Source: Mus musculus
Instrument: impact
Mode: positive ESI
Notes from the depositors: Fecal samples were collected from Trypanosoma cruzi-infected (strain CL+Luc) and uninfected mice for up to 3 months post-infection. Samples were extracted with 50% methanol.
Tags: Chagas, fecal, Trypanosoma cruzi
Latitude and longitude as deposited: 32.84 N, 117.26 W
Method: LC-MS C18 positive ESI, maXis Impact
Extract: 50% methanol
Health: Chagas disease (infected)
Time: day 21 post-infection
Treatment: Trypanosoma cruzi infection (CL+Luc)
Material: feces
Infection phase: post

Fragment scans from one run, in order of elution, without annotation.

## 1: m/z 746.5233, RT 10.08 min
87.049:37; 89.064:37; 99.086:42; 115.079:34; 117.095:100; 133.089:45; 157.126:45; 175.139:58; 425.273:39; 439.280:35; 668.459:34; 692.124:35; 692.460:42; 743.019:74; 743.257:38; 743.518:62; 743.760:34; 744.007:44

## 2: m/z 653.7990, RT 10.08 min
87.049:47; 99.085:46; 108.090:85; 115.079:54; 117.096:88; 157.127:81; 175.137:83; 233.178:43; 389.252:79; 391.231:59; 417.272:47; 447.295:100; 449.271:51; 505.333:81; 507.315:46; 563.376:41; 621.419:53; 637.416:43

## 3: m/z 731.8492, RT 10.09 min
87.049:73; 115.081:61; 117.095:74; 133.090:82; 157.126:100; 391.235:53; 417.269:48; 521.329:51; 677.445:97; 677.779:50; 678.118:47; 682.794:51; 683.124:76; 712.147:68; 712.482:56; 728.495:66; 728.824:64; 729.134:58

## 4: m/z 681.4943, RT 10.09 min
117.095:10; 313.200:7; 389.252:12; 403.251:6; 447.292:11; 461.297:6; 505.335:9; 563.376:11; 621.418:7; 653.782:7; 677.782:60; 678.117:100; 678.454:68; 678.787:30; 678.948:7; 679.124:11; 679.199:6; 679.459:22

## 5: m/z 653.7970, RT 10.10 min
87.049:47; 89.064:34; 108.091:50; 115.080:49; 117.095:100; 133.091:35; 157.127:64; 175.137:64; 313.202:37; 389.254:69; 409.268:39; 417.269:35; 446.289:44; 447.294:85; 449.274:41; 505.336:73; 563.373:62; 621.414:49

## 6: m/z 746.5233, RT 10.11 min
87.048:58; 99.086:87; 117.095:93; 157.127:100; 175.136:58; 389.246:63; 447.293:86; 505.338:58; 563.377:89; 621.416:60; 679.462:53; 704.712:63; 716.825:60; 717.149:53; 731.484:73; 731.828:79; 743.262:54; 743.510:72

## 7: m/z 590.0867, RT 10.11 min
108.090:28; 117.096:69; 157.127:38; 175.137:41; 233.176:26; 313.204:41; 389.254:81; 409.272:28; 433.279:26; 447.300:82; 467.315:37; 505.336:80; 563.377:57; 587.549:100; 588.411:33; 588.554:61

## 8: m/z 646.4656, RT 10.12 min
117.096:81; 133.090:36; 175.137:44; 380.250:48; 388.243:42; 389.252:50; 405.246:42; 409.271:51; 417.268:75; 438.291:37; 446.290:50; 447.296:100; 475.308:75; 504.329:67; 505.335:56; 643.762:42; 644.097:44; 644.432:47

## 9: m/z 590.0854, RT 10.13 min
117.095:56; 157.123:28; 175.134:44; 331.210:30; 371.242:34; 389.255:53; 447.296:52; 505.334:54; 563.384:35; 587.404:31; 587.550:100; 588.401:26; 588.552:57

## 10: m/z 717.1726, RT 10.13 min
87.050:47; 99.085:68; 115.078:58; 117.096:100; 133.089:50; 175.137:88; 347.209:45; 391.232:52; 405.248:45; 417.265:48; 419.260:55; 439.278:46; 463.289:47; 490.315:50; 497.318:45; 697.804:55; 714.480:54; 715.474:83

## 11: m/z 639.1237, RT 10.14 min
87.050:41; 99.085:37; 108.090:34; 115.081:37; 117.095:62; 157.126:46; 175.136:49; 233.179:45; 389.250:66; 409.270:34; 447.297:76; 505.334:45; 563.375:55; 621.418:54; 635.417:45; 635.667:100; 635.917:48; 636.937:34

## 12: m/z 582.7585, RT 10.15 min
117.094:46; 313.200:48; 331.209:36; 351.227:26; 371.245:34; 380.250:38; 380.754:26; 389.251:81; 409.269:65; 409.771:38; 438.289:62; 438.793:31; 447.294:100; 467.309:44; 467.813:33; 496.335:54; 505.336:58; 563.377:28

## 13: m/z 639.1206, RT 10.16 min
108.091:87; 115.079:42; 117.095:83; 157.128:50; 175.138:69; 233.178:39; 331.213:35; 389.253:82; 419.264:35; 447.292:89; 505.337:77; 563.374:56; 621.419:43; 635.418:37; 635.668:100; 635.921:49; 636.935:38; 637.436:45

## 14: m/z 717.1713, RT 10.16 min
87.049:41; 99.085:68; 115.079:47; 117.095:100; 133.091:54; 157.127:50; 175.136:73; 389.250:42; 410.256:40; 419.265:40; 433.284:44; 439.276:40; 447.294:44; 468.301:44; 505.331:48; 679.459:40; 702.135:42; 715.460:57

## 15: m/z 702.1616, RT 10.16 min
87.049:49; 99.085:50; 115.080:48; 117.095:73; 157.127:59; 175.136:75; 233.177:42; 447.296:47; 463.289:39; 653.775:43; 682.702:40; 682.943:39; 698.487:81; 698.803:43; 698.992:100; 699.492:91; 699.800:51; 700.450:63

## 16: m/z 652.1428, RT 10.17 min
117.095:35; 175.136:22; 313.203:26; 389.253:37; 409.268:24; 446.284:22; 447.292:41; 505.336:34; 563.375:26; 579.373:21; 621.422:23; 637.416:24; 648.427:37; 648.768:100; 649.103:85; 649.430:55; 649.780:18; 649.933:21

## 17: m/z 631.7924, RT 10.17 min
117.095:99; 175.136:58; 361.220:65; 366.229:58; 380.246:58; 389.251:78; 395.253:76; 409.271:78; 419.264:85; 424.275:100; 438.292:59; 447.296:99; 453.298:91; 453.796:57; 467.310:58; 482.311:78; 505.333:61; 628.751:66

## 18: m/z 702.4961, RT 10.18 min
87.048:51; 99.084:44; 115.080:49; 117.095:80; 133.090:53; 157.125:49; 175.136:68; 389.255:71; 395.255:57; 417.270:65; 447.294:64; 453.287:46; 563.377:48; 593.389:50; 698.992:100; 699.492:63; 700.450:55; 700.703:52

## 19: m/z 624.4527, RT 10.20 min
87.048:2; 99.085:3; 108.090:4; 115.081:3; 117.095:6; 137.111:4; 157.126:5; 175.137:6; 233.179:4; 389.251:4; 447.295:3; 477.992:4; 505.332:2; 540.009:10; 558.020:4; 563.378:3; 621.420:6; 622.030:100

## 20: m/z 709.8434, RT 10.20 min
117.095:71; 175.136:77; 233.178:51; 363.201:45; 389.254:71; 396.246:65; 425.263:58; 454.284:51; 483.305:56; 505.334:48; 653.441:100; 653.780:93; 654.112:46; 687.465:52; 687.797:72; 688.134:46; 707.466:65; 707.804:61

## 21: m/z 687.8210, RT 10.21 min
87.050:58; 99.085:56; 108.091:58; 115.080:66; 117.095:100; 157.128:41; 175.137:94; 233.179:48; 389.251:37; 419.257:38; 447.292:39; 671.438:52; 671.691:59; 671.934:40; 684.464:52; 684.716:73; 684.974:38; 685.464:56

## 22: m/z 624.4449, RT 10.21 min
87.048:2; 108.091:5; 115.081:3; 117.095:5; 157.125:3; 175.137:5; 233.178:3; 389.256:4; 433.278:3; 447.297:6; 477.993:4; 505.337:3; 540.006:10; 558.019:2; 563.377:3; 621.418:7; 622.030:100; 622.420:3

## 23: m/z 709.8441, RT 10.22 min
117.095:95; 133.090:56; 175.137:83; 363.202:64; 367.225:51; 389.254:56; 409.268:51; 425.266:67; 447.296:66; 483.309:58; 512.326:62; 653.431:55; 653.777:50; 687.463:99; 687.796:100; 688.137:54; 707.468:69; 707.801:67

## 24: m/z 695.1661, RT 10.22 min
117.095:74; 175.136:45; 374.234:42; 380.249:47; 403.255:59; 409.270:52; 432.274:49; 439.283:47; 447.296:56; 461.290:53; 490.313:52; 505.337:46; 638.767:100; 639.099:70; 639.435:51; 692.128:43; 692.791:42; 693.461:74

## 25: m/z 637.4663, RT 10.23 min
117.097:26; 175.134:22; 380.251:21; 389.253:26; 438.288:19; 447.292:45; 505.336:37; 563.381:22; 593.394:19; 621.418:21; 634.095:34; 634.426:51; 634.762:28; 634.917:73; 635.103:22; 635.168:100; 635.418:84; 635.671:37

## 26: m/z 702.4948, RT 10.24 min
99.085:52; 117.095:100; 133.090:60; 157.126:56; 175.136:56; 186.127:45; 389.254:61; 403.252:52; 409.268:54; 432.276:72; 447.293:89; 461.292:57; 505.336:69; 548.353:46; 563.379:58; 621.422:70; 667.426:52; 679.465:61

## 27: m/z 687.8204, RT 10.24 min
87.050:46; 99.085:48; 115.079:52; 117.095:100; 133.090:47; 157.126:49; 175.137:65; 233.178:51; 389.252:69; 447.297:68; 468.302:40; 505.337:59; 563.382:43; 621.424:48; 681.444:41; 684.463:39; 684.725:44; 685.446:38

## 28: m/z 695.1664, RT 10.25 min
117.095:94; 133.090:58; 175.137:60; 233.180:55; 389.254:67; 403.251:98; 409.272:60; 432.274:82; 439.280:55; 447.295:95; 461.297:95; 490.314:85; 519.337:100; 638.769:63; 639.104:62; 672.792:57; 692.794:60; 693.457:77

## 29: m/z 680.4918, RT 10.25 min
117.096:94; 157.125:57; 175.136:54; 233.179:49; 388.245:50; 424.274:66; 439.283:62; 439.783:48; 447.297:51; 468.301:72; 526.346:64; 624.429:52; 677.452:100; 677.509:74; 678.120:95; 678.451:100; 678.513:49; 678.689:72

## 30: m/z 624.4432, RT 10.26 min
117.095:4; 375.238:4; 389.251:4; 393.973:3; 402.260:3; 433.281:3; 438.289:3; 447.296:4; 477.995:5; 505.331:4; 540.007:10; 549.360:3; 558.020:4; 563.378:5; 621.422:6; 622.031:100; 622.422:3

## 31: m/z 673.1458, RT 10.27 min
99.086:20; 108.089:19; 115.080:10; 117.095:25; 157.128:22; 175.137:21; 186.128:16; 233.180:13; 389.252:15; 409.273:9; 446.282:9; 447.297:24; 463.289:10; 505.338:19; 563.378:14; 621.419:11; 623.396:10; 671.443:100

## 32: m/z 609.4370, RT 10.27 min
87.049:40; 108.090:58; 115.081:37; 117.095:89; 137.111:54; 157.125:58; 166.133:32; 175.138:91; 233.178:43; 331.207:36; 389.254:78; 433.274:36; 447.295:100; 467.312:35; 491.324:35; 505.336:83; 563.375:53; 607.399:37

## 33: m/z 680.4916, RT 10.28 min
117.094:99; 175.137:63; 333.192:53; 380.247:74; 381.238:53; 389.255:70; 409.268:62; 410.260:80; 438.289:69; 439.283:93; 439.787:61; 447.296:100; 468.302:90; 497.322:78; 497.820:55; 505.334:63; 526.349:60; 678.450:81

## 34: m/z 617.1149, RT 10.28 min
117.095:65; 186.127:54; 373.239:72; 375.239:70; 380.248:70; 389.253:99; 402.262:75; 402.763:57; 409.272:66; 431.281:97; 433.278:76; 438.290:68; 447.296:100; 460.305:75; 467.310:55; 489.322:78; 491.318:57; 496.338:54

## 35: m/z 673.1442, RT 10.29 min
99.085:36; 108.091:29; 117.096:53; 133.090:30; 157.126:26; 175.135:52; 380.250:24; 389.252:53; 409.272:29; 417.268:30; 446.291:31; 447.291:53; 463.291:31; 504.327:27; 505.334:49; 563.378:37; 621.417:41; 671.442:100

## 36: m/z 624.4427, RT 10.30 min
117.096:4; 175.137:3; 389.253:5; 431.283:4; 433.282:3; 447.294:6; 477.987:3; 505.338:4; 540.009:11; 558.017:3; 563.377:4; 621.419:9; 622.030:100; 622.422:4

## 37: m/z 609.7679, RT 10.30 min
108.090:56; 117.096:70; 175.138:63; 313.201:37; 331.211:53; 380.246:39; 389.252:100; 409.269:37; 438.291:55; 447.292:99; 505.332:93; 563.377:74

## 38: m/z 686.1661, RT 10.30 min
117.094:16; 175.138:16; 389.251:23; 410.261:16; 439.281:18; 447.294:24; 468.305:17; 505.337:17; 526.342:16; 563.376:16; 679.464:17; 681.442:19; 682.454:65; 682.692:18; 682.789:100; 682.948:19; 683.126:81; 683.459:44

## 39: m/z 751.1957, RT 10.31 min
99.085:71; 157.122:42; 233.177:32; 389.248:45; 417.263:33; 446.287:41; 453.297:35; 460.295:34; 463.291:31; 505.330:31; 563.381:40; 672.785:31; 697.460:35; 702.141:34; 708.467:31; 736.167:50; 739.482:32; 749.519:100

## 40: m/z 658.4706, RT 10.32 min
87.049:54; 99.085:40; 108.090:100; 117.095:86; 137.110:36; 157.127:36; 175.137:64; 389.253:51; 405.245:36; 447.294:63; 463.290:36; 505.334:73; 621.416:50; 654.961:49; 655.464:41; 656.416:36; 656.680:63; 656.924:62

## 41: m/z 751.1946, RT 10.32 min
117.095:98; 133.090:54; 177.117:62; 389.239:69; 417.266:62; 453.289:58; 454.284:54; 461.297:55; 476.303:50; 482.322:55; 505.330:58; 621.409:55; 672.792:63; 673.120:53; 673.463:64; 736.158:58; 736.830:64; 749.523:100

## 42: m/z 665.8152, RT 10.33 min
117.096:80; 347.204:49; 359.225:50; 380.250:51; 388.244:64; 389.253:71; 405.249:49; 409.271:77; 417.265:84; 438.290:80; 446.289:100; 447.297:100; 463.290:43; 467.312:49; 475.306:59; 504.329:72; 563.375:49; 663.441:58

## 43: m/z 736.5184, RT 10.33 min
87.048:61; 99.083:61; 117.096:100; 133.088:68; 157.128:77; 175.137:92; 347.208:63; 405.247:76; 424.275:93; 453.298:67; 482.321:63; 497.321:69; 505.337:70; 681.443:65; 687.460:67; 687.802:62; 697.453:83; 733.503:73

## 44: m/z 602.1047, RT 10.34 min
117.096:55; 175.136:37; 313.200:32; 331.212:39; 351.229:46; 371.243:44; 380.251:83; 380.752:34; 389.254:86; 409.271:82; 409.773:34; 438.292:77; 438.794:45; 447.296:100; 467.310:65; 467.812:41; 496.333:49; 505.335:41

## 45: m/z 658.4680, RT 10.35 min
99.085:53; 108.091:50; 115.080:49; 117.095:99; 157.127:57; 175.136:99; 186.130:49; 233.179:52; 313.200:54; 389.251:80; 419.265:62; 438.290:47; 447.292:100; 477.309:51; 482.315:63; 505.338:61; 563.380:62; 621.418:93

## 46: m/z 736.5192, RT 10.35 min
87.047:62; 117.096:100; 133.090:69; 157.130:71; 175.135:74; 186.128:60; 388.244:60; 410.258:71; 424.275:75; 446.294:57; 447.291:75; 475.310:67; 482.316:62; 505.337:76; 651.437:56; 682.789:65; 687.797:75

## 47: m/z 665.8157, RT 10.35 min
117.096:79; 380.251:56; 388.247:71; 389.253:84; 405.245:56; 409.271:52; 409.776:46; 417.268:77; 438.287:59; 446.287:80; 447.294:100; 467.311:53; 475.305:74; 475.808:46; 504.331:66; 505.333:66; 533.350:56; 663.434:53

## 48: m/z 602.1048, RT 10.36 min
117.095:52; 175.137:48; 313.202:30; 351.227:43; 371.244:28; 380.249:64; 389.253:100; 409.270:90; 409.769:32; 438.291:94; 438.794:49; 447.297:96; 448.297:28; 467.311:90; 467.816:31; 496.335:54; 505.337:59; 563.374:32

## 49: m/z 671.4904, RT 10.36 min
117.096:22; 175.139:19; 233.178:23; 380.248:24; 389.255:31; 405.250:25; 409.271:25; 446.289:26; 447.291:45; 467.310:19; 505.335:38; 563.379:28; 621.419:33; 637.413:21; 667.780:39; 668.114:100; 668.452:100; 668.786:35

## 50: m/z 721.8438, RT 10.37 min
99.084:47; 115.080:42; 117.095:72; 133.091:42; 157.127:48; 175.137:59; 233.179:48; 389.255:44; 424.275:48; 446.282:40; 505.338:42; 563.377:40; 702.480:46; 718.815:44; 718.970:45; 719.227:100; 719.471:78; 719.724:57

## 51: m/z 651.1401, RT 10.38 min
117.095:47; 175.137:37; 361.223:33; 366.232:31; 380.251:31; 389.254:47; 395.254:46; 419.264:38; 424.277:50; 438.289:41; 447.295:50; 453.294:46; 453.798:29; 467.310:32; 482.316:50; 505.333:32; 511.339:29; 649.426:100

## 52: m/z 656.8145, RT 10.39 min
117.095:68; 380.246:55; 389.254:92; 395.254:48; 409.272:53; 419.265:61; 447.295:100; 453.297:53; 477.307:65; 482.316:53; 505.334:88; 563.377:69; 593.391:57; 621.417:87; 651.432:62; 653.442:90; 653.776:80; 654.459:54

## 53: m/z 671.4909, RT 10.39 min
186.128:12; 313.202:11; 388.249:10; 389.252:18; 438.289:13; 447.292:18; 467.313:11; 475.310:15; 504.330:10; 505.339:20; 563.380:15; 621.425:16; 667.780:32; 668.116:100; 668.450:88; 668.789:37; 669.120:19; 669.457:11

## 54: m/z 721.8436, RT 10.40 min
99.083:46; 117.096:100; 133.090:50; 157.126:58; 175.136:68; 233.179:53; 388.245:48; 389.252:47; 409.267:56; 432.271:46; 447.294:45; 461.300:59; 505.335:75; 621.423:60; 679.462:45; 719.484:56

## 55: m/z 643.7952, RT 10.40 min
87.050:55; 108.091:71; 115.079:58; 117.096:96; 157.125:62; 175.136:64; 233.178:56; 331.214:36; 375.238:37; 389.252:56; 419.264:38; 431.284:43; 433.279:43; 438.288:36; 447.294:100; 505.338:60; 563.374:56; 621.417:46

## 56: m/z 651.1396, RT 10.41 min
117.096:52; 361.221:42; 380.250:48; 389.254:51; 395.253:72; 409.272:52; 419.261:60; 424.276:75; 438.292:57; 447.294:66; 453.296:74; 453.797:45; 467.313:46; 482.314:62; 482.819:40; 505.338:39; 511.340:45; 649.427:100

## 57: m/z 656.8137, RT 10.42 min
117.096:47; 175.137:46; 389.252:67; 409.272:43; 419.263:46; 424.273:47; 438.291:42; 447.292:89; 453.296:45; 467.314:39; 482.317:50; 505.337:49; 563.382:43; 621.422:52; 651.431:44; 653.438:100; 653.780:67; 654.451:44

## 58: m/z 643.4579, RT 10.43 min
108.090:61; 117.095:100; 157.124:55; 175.136:60; 375.238:55; 389.255:72; 409.269:50; 429.285:44; 447.297:100; 460.307:63; 489.324:45; 491.316:59; 505.337:59; 563.382:73; 607.405:74; 621.421:79

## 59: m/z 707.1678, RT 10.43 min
117.096:74; 175.138:90; 389.250:64; 410.260:49; 424.269:46; 439.285:43; 447.295:53; 453.295:45; 467.309:46; 505.335:69; 593.387:48; 621.420:54; 703.961:44; 704.146:58; 704.474:65; 705.497:100

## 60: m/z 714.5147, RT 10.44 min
117.096:45; 389.251:34; 403.252:44; 409.268:34; 432.271:38; 438.291:37; 447.294:34; 461.294:53; 490.314:49; 505.339:35; 519.336:39; 548.357:34; 658.116:84; 658.447:100; 658.784:53; 692.135:33; 692.474:41; 712.141:43
